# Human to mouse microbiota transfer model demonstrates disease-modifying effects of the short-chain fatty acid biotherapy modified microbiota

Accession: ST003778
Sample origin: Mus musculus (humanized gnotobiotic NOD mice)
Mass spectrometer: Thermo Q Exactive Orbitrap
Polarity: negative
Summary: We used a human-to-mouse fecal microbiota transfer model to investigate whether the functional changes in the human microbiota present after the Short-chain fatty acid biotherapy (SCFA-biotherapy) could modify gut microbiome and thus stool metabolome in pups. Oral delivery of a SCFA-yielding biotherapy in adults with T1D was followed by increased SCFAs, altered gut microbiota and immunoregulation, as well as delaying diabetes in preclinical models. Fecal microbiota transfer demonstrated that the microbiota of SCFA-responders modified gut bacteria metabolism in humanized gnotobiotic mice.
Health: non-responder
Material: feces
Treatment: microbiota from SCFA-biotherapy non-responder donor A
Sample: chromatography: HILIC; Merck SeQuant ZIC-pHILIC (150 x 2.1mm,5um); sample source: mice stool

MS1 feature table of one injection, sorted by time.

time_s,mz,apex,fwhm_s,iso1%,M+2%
495,202.0716,2.5e6,66,-,-
495,167.0346,2.2e6,15,-,-
495,222.1244,7.4e5,30,-,-
495,274.0750,6.2e5,23,-,-
495,280.1186,4.6e5,22,-,-
495,218.0125,4.5e5,12,-,-
495,676.3896,4.5e5,15,-,-
495,186.0487,4.4e5,15,-,-
495,321.1449,4.4e5,19,-,-
495,239.0668,4.0e5,24,-,-
496,145.0140,2.7e6,13,-,-
496,211.0278,1.7e6,14,-,-
496,134.0470,1.6e6,16,-,-
496,176.0750,8.2e5,14,-,-
496,135.0118,3.8e5,11,-,-
496,185.0089,3.7e5,11,-,-
496,271.1300,3.4e5,14,-,-
497,298.0694,1.0e6,60,-,-
497,271.0939,6.8e5,17,-,-
497,197.0647,5.3e5,15,-,-
497,205.0173,5.1e5,11,-,-
497,439.1713,5.0e5,19,-,-
497,218.1224,4.8e5,39,-,-
497,162.0228,4.3e5,20,-,-
497,302.1240,4.1e5,25,-,-
497,234.0434,3.8e5,7,-,-
497,310.1296,3.8e5,5,-,-
497,387.1406,3.7e5,7,-,-
498,161.0676,1.0e6,11,-,-
498,161.0270,8.3e5,13,-,-
498,300.0718,6.7e5,24,-,-
498,237.0767,4.3e5,24,-,-
498,205.0504,4.3e5,9,-,-
498,350.1831,4.3e5,17,-,-
498,265.0369,3.2e5,5,-,-
499,295.1297,2.4e6,76,-,-
499,223.0718,4.4e5,37,-,-
499,415.1871,4.3e5,6,-,-
499,127.0033,4.1e5,9,-,-
499,278.1022,4.0e5,19,-,-
499,235.0611,3.6e5,19,-,-
499,337.0920,3.5e5,22,-,-
499,290.1242,3.4e5,7,-,-
499,229.0903,3.2e5,8,-,-
499,372.2135,3.0e5,12,-,-
500,333.1339,2.3e6,21,-,-
500,141.0191,1.4e6,14,-,-
500,276.1092,9.2e5,24,-,-
500,163.0066,7.1e5,12,-,-
500,109.0292,5.1e5,25,-,-
500,185.0816,4.6e5,43,-,-
500,227.1034,4.1e5,20,-,-
500,304.6139,3.1e5,10,-,-
501,126.0671,7.4e5,11,-,-
501,286.1289,7.3e5,45,-,-
501,152.0350,5.3e5,27,-,-
501,282.0611,4.5e5,24,-,-
501,285.1329,4.4e5,50,-,-
501,260.9585,3.4e5,7,-,-
501,161.0342,8.5e5,16,-,-
501,161.0633,8.1e5,14,-,-
501,226.0176,5.0e5,9,-,-
501,397.1614,4.4e5,27,-,-
501,342.0908,4.1e5,12,-,-
501,258.9610,4.0e5,8,-,-
502,334.1378,7.7e5,20,-,-
502,376.1511,6.8e5,29,-,-
502,283.0637,6.2e5,17,-,-
502,197.0564,6.1e5,51,-,-
502,228.0509,3.7e5,9,-,-
502,345.1173,3.4e5,16,-,-
502,610.1486,3.3e5,10,-,-
502,317.1354,3.2e5,8,-,-
502,357.0814,2.9e5,13,-,-
503,289.0642,1.2e6,16,36,-
503,288.0805,9.4e5,26,-,-
503,161.0231,9.0e5,8,-,-
503,350.0714,5.6e5,12,-,-
503,157.0694,5.3e5,48,-,-
503,314.1367,4.9e5,9,-,-
503,241.0351,4.4e5,22,-,-
503,269.1018,3.9e5,19,-,-
504,350.1239,4.5e5,45,-,-
504,186.0405,4.0e5,23,-,-
504,215.1287,3.8e5,20,-,-
504,349.1398,3.4e5,12,-,-
504,358.1502,3.1e5,15,-,-
504,345.1775,2.9e5,6,-,-
504,321.0814,2.8e5,14,-,-
505,322.1415,9.6e5,60,-,-
505,276.0736,4.9e5,13,-,-
505,398.1393,4.0e5,19,-,-
505,323.0547,3.8e5,10,-,-
506,155.0712,1.1e6,35,-,-
506,103.0399,1.0e6,21,-,-
506,233.0122,6.9e5,16,-,-
506,113.0354,3.4e5,19,-,-
506,153.0389,3.3e5,13,-,-
506,215.1030,3.0e5,5,-,-
507,371.2656,1.4e6,35,-,-
